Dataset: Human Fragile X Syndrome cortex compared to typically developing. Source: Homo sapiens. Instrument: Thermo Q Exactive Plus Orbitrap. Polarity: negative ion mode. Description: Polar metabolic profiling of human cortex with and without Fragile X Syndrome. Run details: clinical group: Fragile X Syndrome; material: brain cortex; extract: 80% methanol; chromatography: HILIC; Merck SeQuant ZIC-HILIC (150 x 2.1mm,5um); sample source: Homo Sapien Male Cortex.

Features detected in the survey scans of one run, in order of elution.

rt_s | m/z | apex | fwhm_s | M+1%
482 | 603.159 | 2.8e4 | 13 | 23
484 | 166.038 | 2.5e5 | 13 | -
484 | 540.054 | 1.8e5 | 26 | 22
484 | 226.048 | 1.7e5 | 16 | -
484 | 218.078 | 1.6e5 | 27 | -
484 | 173.081 | 1.1e5 | 148 | -
484 | 168.035 | 9.3e4 | 13 | -
484 | 297.108 | 9.1e4 | 10 | -
484 | 181.027 | 5.3e4 | 20 | -
484 | 211.001 | 5.0e4 | 14 | -
484 | 125.000 | 4.8e4 | 19 | -
484 | 238.075 | 4.7e4 | 13 | -
484 | 271.102 | 4.3e4 | 13 | -
484 | 142.050 | 4.1e4 | 23 | -
484 | 158.846 | 3.9e4 | 16 | -
484 | 227.992 | 3.6e4 | 26 | -
484 | 125.096 | 3.3e4 | 11 | -
484 | 108.019 | 3.3e4 | 13 | -
484 | 103.998 | 3.0e4 | 16 | -
484 | 126.091 | 2.8e4 | 13 | -
484 | 413.111 | 9.2e4 | 14 | 17
484 | 299.106 | 3.6e4 | 7 | -
485 | 188.020 | 2.6e5 | 14 | -
485 | 230.013 | 1.9e5 | 19 | 10
485 | 172.009 | 1.0e5 | 19 | -
485 | 282.065 | 9.4e4 | 18 | -
485 | 190.017 | 9.1e4 | 16 | -
485 | 376.118 | 8.1e4 | 16 | -
485 | 281.027 | 5.9e4 | 17 | -
485 | 130.056 | 5.0e4 | 13 | -
485 | 690.317 | 4.9e4 | 10 | 43
485 | 263.071 | 4.5e4 | 31 | -
485 | 201.113 | 4.4e4 | 13 | -
485 | 100.011 | 3.9e4 | 23 | -
485 | 81.044 | 3.1e4 | 9 | -
486 | 559.248 | 6.4e4 | 11 | -
486 | 88.046 | 5.7e4 | 10 | -
486 | 793.173 | 5.0e4 | 14 | -
486 | 131.070 | 3.3e4 | 14 | -
488 | 247.059 | 8.1e4 | 15 | -
488 | 284.089 | 5.8e4 | 19 | 11
488 | 168.017 | 4.2e4 | 17 | -
488 | 222.053 | 3.5e4 | 17 | -
488 | 352.093 | 1.4e5 | 13 | -
488 | 339.074 | 6.4e4 | 9 | 14
488 | 283.101 | 4.7e4 | 13 | -
488 | 369.085 | 3.3e4 | 17 | -
489 | 662.103 | 1.2e5 | 27 | -
489 | 346.992 | 8.3e4 | 13 | -
489 | 145.050 | 5.3e4 | 33 | -
489 | 649.305 | 3.0e4 | 10 | 28
490 | 389.170 | 3.3e4 | 14 | -
491 | 152.043 | 2.7e5 | 17 | -
491 | 269.014 | 2.0e5 | 11 | -
491 | 89.036 | 1.2e5 | 17 | -
491 | 170.041 | 1.0e5 | 16 | -
491 | 310.126 | 9.6e4 | 13 | 18
491 | 241.092 | 3.8e4 | 13 | -
491 | 414.171 | 1.3e5 | 11 | 25
491 | 343.051 | 4.3e4 | 26 | -
491 | 341.052 | 2.9e4 | 15 | -
492 | 261.132 | 2.5e5 | 10 | -
492 | 109.039 | 2.1e5 | 7 | -
492 | 131.058 | 1.2e5 | 17 | -
492 | 299.088 | 1.0e5 | 13 | 6
492 | 97.027 | 1.0e5 | 17 | -
492 | 392.201 | 8.1e4 | 11 | 13
492 | 341.150 | 8.0e4 | 17 | 32
492 | 654.341 | 6.6e4 | 11 | 27
492 | 186.019 | 6.1e4 | 17 | -
492 | 304.079 | 5.1e4 | 13 | 13
492 | 268.018 | 4.2e4 | 14 | -
492 | 328.079 | 3.7e4 | 9 | -
492 | 785.411 | 3.1e4 | 10 | -
492 | 151.025 | 3.0e4 | 6 | -
492 | 402.165 | 8.9e4 | 10 | 13
492 | 275.071 | 2.8e4 | 20 | -
494 | 202.083 | 1.9e5 | 20 | -
494 | 206.030 | 9.4e4 | 36 | -
494 | 430.148 | 4.7e4 | 11 | -
494 | 113.047 | 4.4e4 | 24 | -
494 | 326.129 | 3.7e4 | 13 | -
494 | 130.013 | 3.3e4 | 6 | -
495 | 145.055 | 2.7e5 | 7 | -
495 | 361.007 | 1.9e5 | 13 | -
495 | 366.109 | 1.5e5 | 13 | -
495 | 144.001 | 1.2e5 | 30 | -
495 | 124.987 | 1.1e5 | 37 | -
495 | 385.147 | 8.4e4 | 13 | -
495 | 378.104 | 5.7e4 | 16 | -
495 | 88.048 | 5.5e4 | 7 | -
495 | 276.131 | 5.4e4 | 10 | -
495 | 398.135 | 4.4e4 | 11 | -
495 | 355.136 | 4.3e4 | 13 | -
495 | 173.117 | 4.3e4 | 26 | -
495 | 523.271 | 4.2e4 | 14 | 42
495 | 315.056 | 3.3e4 | 10 | -
495 | 259.057 | 3.3e4 | 16 | -
495 | 155.107 | 3.2e4 | 6 | -
496 | 357.152 | 2.1e5 | 10 | 13
